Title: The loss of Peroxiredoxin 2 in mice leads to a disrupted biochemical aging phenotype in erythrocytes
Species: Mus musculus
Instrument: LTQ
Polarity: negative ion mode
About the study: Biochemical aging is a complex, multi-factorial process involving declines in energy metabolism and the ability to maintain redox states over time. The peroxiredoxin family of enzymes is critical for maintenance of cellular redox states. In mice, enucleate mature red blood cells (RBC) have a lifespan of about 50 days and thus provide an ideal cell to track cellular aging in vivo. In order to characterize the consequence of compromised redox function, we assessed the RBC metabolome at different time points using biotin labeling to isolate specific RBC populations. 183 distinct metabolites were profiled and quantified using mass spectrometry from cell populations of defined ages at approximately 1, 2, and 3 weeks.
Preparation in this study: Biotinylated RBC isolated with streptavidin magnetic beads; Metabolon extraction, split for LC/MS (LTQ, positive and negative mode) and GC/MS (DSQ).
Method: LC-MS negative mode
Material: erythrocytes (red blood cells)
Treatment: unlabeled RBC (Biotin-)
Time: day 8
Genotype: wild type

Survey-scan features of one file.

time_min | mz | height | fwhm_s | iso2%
0.64 | 708.7 | 2.8e4 | 1 | 15
0.64 | 230.0 | 2.2e4 | 3 | -
0.64 | 463.8 | 1.7e4 | 4 | -
0.65 | 195.9 | 8.3e4 | 2 | -
0.65 | 193.8 | 7.1e4 | 2 | -
0.65 | 181.9 | 5.1e4 | 2 | -
0.65 | 462.4 | 4.8e4 | 3 | -
0.65 | 515.0 | 4.7e4 | 3 | -
0.65 | 460.6 | 4.4e4 | 3 | -
0.65 | 464.4 | 4.2e4 | 3 | -
0.65 | 302.9 | 4.0e4 | 2 | -
0.65 | 517.4 | 3.8e4 | 2 | -
0.65 | 141.0 | 3.5e4 | 2 | -
0.65 | 168.0 | 2.7e4 | 2 | -
0.65 | 513.3 | 2.5e4 | 2 | -
0.65 | 328.1 | 2.1e4 | 2 | -
0.65 | 184.0 | 1.6e4 | 2 | -
0.66 | 515.4 | 4.9e4 | 3 | -
0.66 | 197.8 | 4.9e4 | 3 | -
0.66 | 460.2 | 3.7e4 | 2 | -
0.66 | 512.7 | 2.6e4 | 5 | -
0.66 | 514.4 | 2.3e4 | 4 | -
0.66 | 461.6 | 2.3e4 | 4 | -
0.66 | 140.2 | 1.7e4 | 2 | -
0.66 | 519.5 | 1.4e4 | 2 | -
0.67 | 99.2 | 2.2e5 | 3 | -
0.67 | 214.9 | 4.7e4 | 2 | -
0.67 | 201.0 | 3.1e4 | 3 | -
0.67 | 199.0 | 3.0e4 | 2 | -
0.67 | 159.0 | 2.8e4 | 4 | -
0.67 | 119.1 | 1.3e5 | 2 | -
0.67 | 202.9 | 4.9e4 | 2 | -
0.67 | 230.9 | 3.8e4 | 2 | -
0.67 | 252.6 | 3.6e4 | 2 | -
0.67 | 109.0 | 2.9e4 | 2 | -
0.67 | 410.6 | 2.8e4 | 3 | -
0.67 | 111.1 | 2.1e4 | 2 | -
0.67 | 398.6 | 2.1e4 | 3 | -
0.67 | 586.1 | 2.1e4 | 5 | -
0.67 | 412.1 | 2.0e4 | 6 | -
0.67 | 524.1 | 1.9e4 | 3 | -
0.67 | 670.6 | 1.9e4 | 3 | -
0.67 | 216.9 | 1.8e4 | 2 | -
0.67 | 193.0 | 1.8e4 | 3 | -
0.67 | 204.9 | 1.7e4 | 1 | -
0.67 | 394.6 | 1.7e4 | 2 | -
0.67 | 500.7 | 1.6e4 | 5 | -
0.67 | 177.0 | 1.5e4 | 5 | -
0.67 | 225.0 | 1.4e4 | 5 | -
0.68 | 228.8 | 1.4e5 | 4 | -
0.68 | 328.6 | 6.1e4 | 2 | -
0.68 | 219.0 | 4.9e4 | 2 | -
0.68 | 633.2 | 4.7e4 | 2 | -
0.68 | 634.1 | 3.5e4 | 3 | -
0.68 | 388.6 | 3.4e4 | 3 | -
0.68 | 137.0 | 3.4e4 | 2 | -
0.68 | 434.5 | 3.3e4 | 1 | -
0.68 | 250.8 | 3.3e4 | 3 | -
0.68 | 448.7 | 3.1e4 | 3 | -
0.68 | 450.8 | 3.0e4 | 4 | -
0.68 | 649.2 | 3.0e4 | 3 | -
0.68 | 494.1 | 2.9e4 | 4 | -
0.68 | 550.1 | 2.8e4 | 3 | -
0.68 | 567.1 | 2.8e4 | 3 | -
0.68 | 603.4 | 2.8e4 | 4 | -
0.68 | 482.7 | 2.7e4 | 3 | -
0.68 | 234.8 | 2.6e4 | 2 | -
0.68 | 456.7 | 2.6e4 | 4 | -
0.68 | 340.6 | 2.6e4 | 2 | -
0.68 | 458.6 | 2.5e4 | 3 | -
0.68 | 446.5 | 2.5e4 | 3 | -
0.68 | 500.4 | 2.5e4 | 4 | -
0.68 | 220.9 | 2.4e4 | 2 | -
0.68 | 616.5 | 2.4e4 | 3 | -
0.68 | 440.6 | 2.4e4 | 2 | -
0.68 | 502.4 | 2.3e4 | 3 | -
0.68 | 526.3 | 2.3e4 | 3 | -
0.68 | 612.2 | 2.2e4 | 3 | -
0.68 | 444.5 | 2.2e4 | 3 | -
0.68 | 540.6 | 2.2e4 | 3 | -
0.68 | 584.4 | 2.2e4 | 4 | -
0.68 | 465.7 | 2.2e4 | 4 | -
0.68 | 492.9 | 2.2e4 | 4 | -
0.68 | 240.8 | 2.1e4 | 2 | -
0.68 | 592.5 | 2.0e4 | 3 | -
0.68 | 312.8 | 2.0e4 | 3 | -
0.68 | 613.2 | 2.0e4 | 4 | -
0.68 | 546.5 | 2.0e4 | 2 | -
0.68 | 384.6 | 2.0e4 | 4 | -
0.68 | 356.6 | 2.0e4 | 3 | -
0.68 | 402.6 | 2.0e4 | 2 | -
0.68 | 614.1 | 1.9e4 | 2 | -
0.68 | 534.6 | 1.9e4 | 3 | -
0.68 | 424.6 | 1.9e4 | 3 | -
0.68 | 618.5 | 1.8e4 | 3 | -
0.68 | 425.8 | 1.8e4 | 2 | -
0.68 | 439.8 | 1.8e4 | 2 | -
0.68 | 438.7 | 1.7e4 | 3 | -
0.68 | 346.9 | 1.7e4 | 2 | -
0.68 | 498.5 | 1.7e4 | 3 | -
